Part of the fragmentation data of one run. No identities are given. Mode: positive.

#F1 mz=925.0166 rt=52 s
1. [247.937,30]
2. [321.926,44]
3. [433.944,31]
4. [453.953,53]
5. [545.955,42]
6. [565.967,68]
7. [677.980,110]
8. [678.977,34]
9. [789.985,102]
10. [790.990,58]
11. [922.009,999]
12. [923.013,240]

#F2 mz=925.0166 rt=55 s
1. [247.925,35]
2. [319.935,47]
3. [321.929,45]
4. [453.949,64]
5. [455.943,34]
6. [545.948,52]
7. [565.963,72]
8. [657.951,30]
9. [677.977,163]
10. [678.968,31]
11. [789.989,141]
12. [790.982,49]
13. [922.010,999]
14. [923.011,389]
15. [925.022,36]

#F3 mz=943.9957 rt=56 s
1. [158.965,104]
2. [220.098,104]
3. [311.186,228]
4. [383.916,164]
5. [424.474,220]
6. [456.845,104]
7. [460.216,112]
8. [498.183,144]
9. [536.134,160]
10. [545.976,136]
11. [600.822,100]
12. [640.042,72]
13. [646.807,156]
14. [651.716,80]
15. [706.503,104]
16. [876.092,100]
17. [902.097,144]
18. [943.987,999]

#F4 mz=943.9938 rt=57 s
1. [192.949,202]
2. [234.866,163]
3. [366.328,404]
4. [404.487,500]
5. [451.479,317]
6. [508.005,308]
7. [514.774,288]
8. [524.000,355]
9. [572.288,317]
10. [576.017,240]
11. [599.896,384]
12. [604.751,240]
13. [684.818,432]
14. [750.571,317]
15. [902.988,317]
16. [937.840,183]
17. [942.179,163]
18. [944.007,999]

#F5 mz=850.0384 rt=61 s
1. [291.903,232]
2. [391.925,189]
3. [394.814,346]
4. [411.959,220]
5. [428.791,245]
6. [431.950,276]
7. [433.950,220]
8. [471.955,251]
9. [538.376,207]
10. [540.803,195]
11. [595.715,201]
12. [655.973,182]
13. [675.960,189]
14. [676.023,270]
15. [693.985,308]
16. [723.271,232]
17. [807.994,999]
18. [809.982,195]

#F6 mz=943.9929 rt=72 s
1. [134.970,118]
2. [330.884,277]
3. [361.124,174]
4. [424.823,159]
5. [518.806,123]
6. [565.954,113]
7. [668.798,133]
8. [684.745,128]
9. [717.769,113]
10. [784.810,225]
11. [802.929,128]
12. [829.987,149]
13. [832.667,128]
14. [902.002,169]
15. [902.959,251]
16. [903.013,174]
17. [922.030,251]
18. [943.999,999]

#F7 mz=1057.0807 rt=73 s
1. [84.005,248]
2. [114.107,305]
3. [136.073,883]
4. [299.928,429]
5. [355.705,396]
6. [512.321,297]
7. [562.895,371]
8. [565.978,281]
9. [714.695,355]
10. [731.630,305]
11. [846.699,297]
12. [928.987,264]
13. [943.989,999]
14. [944.996,503]
15. [948.231,256]
16. [1014.431,272]
17. [1026.097,289]
18. [1039.940,297]

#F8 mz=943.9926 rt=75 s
1. [132.981,230]
2. [145.028,161]
3. [388.881,169]
4. [422.247,209]
5. [429.657,195]
6. [437.194,122]
7. [442.508,178]
8. [454.941,209]
9. [478.581,152]
10. [483.365,122]
11. [486.766,130]
12. [570.889,135]
13. [583.393,165]
14. [604.648,152]
15. [615.814,156]
16. [708.769,126]
17. [859.348,135]
18. [943.994,999]

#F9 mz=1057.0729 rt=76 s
1. [135.963,350]
2. [136.072,738]
3. [137.068,274]
4. [409.869,197]
5. [707.710,293]
6. [743.771,210]
7. [744.547,235]
8. [751.215,229]
9. [855.403,248]
10. [858.724,235]
11. [919.614,305]
12. [922.356,216]
13. [943.970,999]
14. [944.099,286]
15. [944.986,554]
16. [945.071,229]
17. [1011.257,216]
18. [1039.907,216]

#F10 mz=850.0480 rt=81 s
1. [175.982,327]
2. [220.033,226]
3. [222.268,244]
4. [359.937,202]
5. [371.826,214]
6. [457.304,190]
7. [504.829,214]
8. [522.785,190]
9. [523.954,190]
10. [527.089,214]
11. [545.944,268]
12. [641.790,202]
13. [667.079,220]
14. [675.974,291]
15. [807.999,999]
16. [808.075,285]
17. [810.008,410]
18. [810.968,190]

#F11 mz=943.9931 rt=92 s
1. [391.898,147]
2. [395.481,196]
3. [424.454,187]
4. [489.484,187]
5. [512.078,129]
6. [555.553,250]
7. [564.020,174]
8. [572.665,120]
9. [573.856,156]
10. [593.663,156]
11. [601.121,152]
12. [736.867,178]
13. [789.971,129]
14. [813.107,156]
15. [829.953,152]
16. [904.036,129]
17. [922.006,129]
18. [943.991,999]

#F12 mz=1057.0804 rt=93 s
1. [136.070,814]
2. [559.915,232]
3. [713.839,192]
4. [766.882,225]
5. [790.010,205]
6. [811.423,179]
7. [823.007,265]
8. [865.024,192]
9. [911.028,218]
10. [917.937,192]
11. [943.985,999]
12. [944.071,199]
13. [944.990,410]
14. [946.676,212]
15. [993.890,212]
16. [993.980,165]
17. [1020.335,377]
18. [1039.953,291]

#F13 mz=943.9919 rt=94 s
1. [129.052,177]
2. [376.465,232]
3. [381.238,192]
4. [499.015,161]
5. [518.520,222]
6. [595.283,187]
7. [639.896,192]
8. [640.954,222]
9. [641.775,242]
10. [659.713,257]
11. [662.768,308]
12. [666.227,247]
13. [748.713,166]
14. [789.959,172]
15. [806.734,267]
16. [872.074,166]
17. [890.229,192]
18. [943.992,999]

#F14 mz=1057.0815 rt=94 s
1. [136.069,418]
2. [139.044,202]
3. [304.968,216]
4. [308.174,230]
5. [454.937,183]
6. [535.922,168]
7. [545.921,192]
8. [694.430,250]
9. [724.680,211]
10. [738.726,197]
11. [787.427,226]
12. [790.010,163]
13. [845.061,183]
14. [921.995,259]
15. [942.601,154]
16. [943.999,999]
17. [945.002,365]
18. [945.995,346]

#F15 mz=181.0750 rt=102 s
1. [96.061,494]
2. [101.950,451]
3. [124.046,999]
4. [130.967,419]

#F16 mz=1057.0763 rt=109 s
1. [114.107,288]
2. [136.074,451]
3. [194.001,152]
4. [436.017,179]
5. [495.819,190]
6. [606.299,163]
7. [764.799,244]
8. [789.993,157]
9. [799.109,201]
10. [814.742,174]
11. [839.735,217]
12. [841.945,179]
13. [882.402,228]
14. [886.658,185]
15. [943.974,999]
16. [944.010,782]
17. [945.475,310]
18. [1022.937,185]

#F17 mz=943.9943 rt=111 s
1. [101.003,316]
2. [132.981,588]
3. [158.958,215]
4. [254.231,221]
5. [286.916,310]
6. [476.850,190]
7. [480.495,291]
8. [542.333,278]
9. [569.369,209]
10. [645.760,183]
11. [696.751,158]
12. [697.781,183]
13. [726.696,259]
14. [745.705,145]
15. [755.750,171]
16. [825.007,202]
17. [829.999,171]
18. [943.996,999]

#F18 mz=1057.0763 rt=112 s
1. [136.072,568]
2. [138.088,197]
3. [624.817,197]
4. [642.704,191]
5. [724.675,224]
6. [762.649,142]
7. [879.998,115]
8. [941.130,153]
9. [943.537,246]
10. [943.775,120]
11. [943.981,999]
12. [944.760,142]
13. [944.957,186]
14. [945.015,175]
15. [945.999,213]
16. [949.090,126]
17. [995.974,186]
18. [1019.948,142]

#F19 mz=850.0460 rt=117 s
1. [149.013,127]
2. [298.947,150]
3. [396.061,159]
4. [431.954,154]
5. [471.951,141]
6. [543.942,159]
7. [552.863,200]
8. [630.711,177]
9. [655.961,241]
10. [670.843,104]
11. [672.782,104]
12. [675.500,182]
13. [675.991,200]
14. [724.117,195]
15. [792.686,109]
16. [807.820,195]
17. [808.008,999]
18. [809.028,204]

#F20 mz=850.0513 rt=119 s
1. [267.943,167]
2. [340.926,216]
3. [421.985,167]
4. [427.984,178]
5. [431.917,140]
6. [492.982,157]
7. [498.784,221]
8. [532.794,243]
9. [547.513,146]
10. [590.660,200]
11. [642.643,162]
12. [655.963,157]
13. [675.976,216]
14. [808.003,999]
15. [808.222,157]
16. [808.993,140]
17. [809.309,76]
18. [810.022,92]

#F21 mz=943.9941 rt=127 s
1. [308.915,152]
2. [368.953,165]
3. [376.284,124]
4. [451.471,209]
5. [480.987,180]
6. [490.947,132]
7. [506.759,156]
8. [508.005,177]
9. [544.778,140]
10. [677.968,144]
11. [682.112,132]
12. [686.913,128]
13. [717.667,124]
14. [733.925,128]
15. [805.079,160]
16. [902.026,156]
17. [935.075,140]
18. [943.993,999]

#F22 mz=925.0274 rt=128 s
1. [250.911,37]
2. [321.926,33]
3. [453.941,36]
4. [545.953,33]
5. [565.953,51]
6. [677.975,80]
7. [678.019,31]
8. [789.986,98]
9. [921.889,46]
10. [922.007,999]
11. [923.010,320]

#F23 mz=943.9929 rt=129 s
1. [442.483,185]
2. [453.982,221]
3. [515.484,129]
4. [574.728,144]
5. [584.754,139]
6. [612.741,211]
7. [631.761,144]
8. [657.956,227]
9. [672.664,155]
10. [703.554,211]
11. [759.716,170]
12. [789.976,232]
13. [842.592,139]
14. [846.120,268]
15. [851.937,149]
16. [854.082,170]
17. [942.051,216]
18. [943.979,999]

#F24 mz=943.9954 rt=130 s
1. [229.118,169]
2. [394.332,182]
3. [442.483,195]
4. [464.260,160]
5. [506.978,89]
6. [594.778,111]
7. [609.803,151]
8. [625.692,98]
9. [653.786,173]
10. [658.967,107]
11. [677.866,102]
12. [728.988,98]
13. [812.624,129]
14. [822.743,102]
15. [846.554,235]
16. [848.744,244]
17. [867.700,111]
18. [943.999,999]

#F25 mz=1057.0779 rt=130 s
1. [113.057,362]
2. [114.111,293]
3. [136.074,448]
4. [137.080,448]
5. [139.002,431]
6. [139.051,293]
7. [449.797,310]
8. [462.512,327]
9. [530.870,353]
10. [577.724,388]
11. [724.787,396]
12. [823.857,293]
13. [943.978,999]
14. [944.991,723]
15. [945.701,310]
16. [977.909,267]
17. [1007.956,293]
18. [1013.847,379]

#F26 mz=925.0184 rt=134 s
1. [321.925,30]
2. [433.948,43]
3. [453.944,45]
4. [565.960,83]
5. [677.968,102]
6. [678.976,43]
7. [789.992,94]
8. [790.995,59]
9. [922.010,999]
10. [922.191,38]
11. [923.009,348]

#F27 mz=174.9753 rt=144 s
1. [123.040,54]
2. [134.939,304]
3. [138.962,489]
4. [156.957,999]
5. [158.972,608]
6. [174.973,489]

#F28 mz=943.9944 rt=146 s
1. [132.986,298]
2. [133.975,275]
3. [175.985,175]
4. [287.827,140]
5. [319.001,169]
6. [424.470,251]
7. [454.949,169]
8. [459.768,181]
9. [498.752,164]
10. [693.795,257]
11. [700.106,152]
12. [755.049,146]
13. [756.965,181]
14. [789.992,146]
15. [803.058,234]
16. [902.002,164]
17. [940.976,187]
18. [943.999,999]

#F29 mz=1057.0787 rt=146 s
1. [113.926,285]
2. [136.074,488]
3. [137.089,189]
4. [151.031,138]
5. [172.036,180]
6. [201.801,143]
7. [321.851,175]
8. [381.152,235]
9. [668.710,157]
10. [820.969,230]
11. [827.162,203]
12. [897.971,189]
13. [921.999,226]
14. [943.731,170]
15. [943.988,999]
16. [945.012,525]
17. [946.023,175]
18. [991.324,147]

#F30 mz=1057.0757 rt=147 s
1. [132.908,128]
2. [136.074,521]
3. [137.073,166]
4. [252.916,145]
5. [585.331,96]
6. [599.730,113]
7. [634.771,159]
8. [698.379,103]
9. [702.931,131]
10. [829.626,152]
11. [915.713,110]
12. [943.462,103]
13. [943.799,110]
14. [944.002,999]
15. [944.952,149]
16. [945.014,106]
17. [945.979,156]
18. [1027.850,120]

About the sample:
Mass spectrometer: maXis
Study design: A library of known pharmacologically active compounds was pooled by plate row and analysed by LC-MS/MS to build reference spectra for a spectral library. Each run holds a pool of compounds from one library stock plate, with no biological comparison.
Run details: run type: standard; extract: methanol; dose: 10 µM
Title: NIH Pharmacologically Active Library
MassIVE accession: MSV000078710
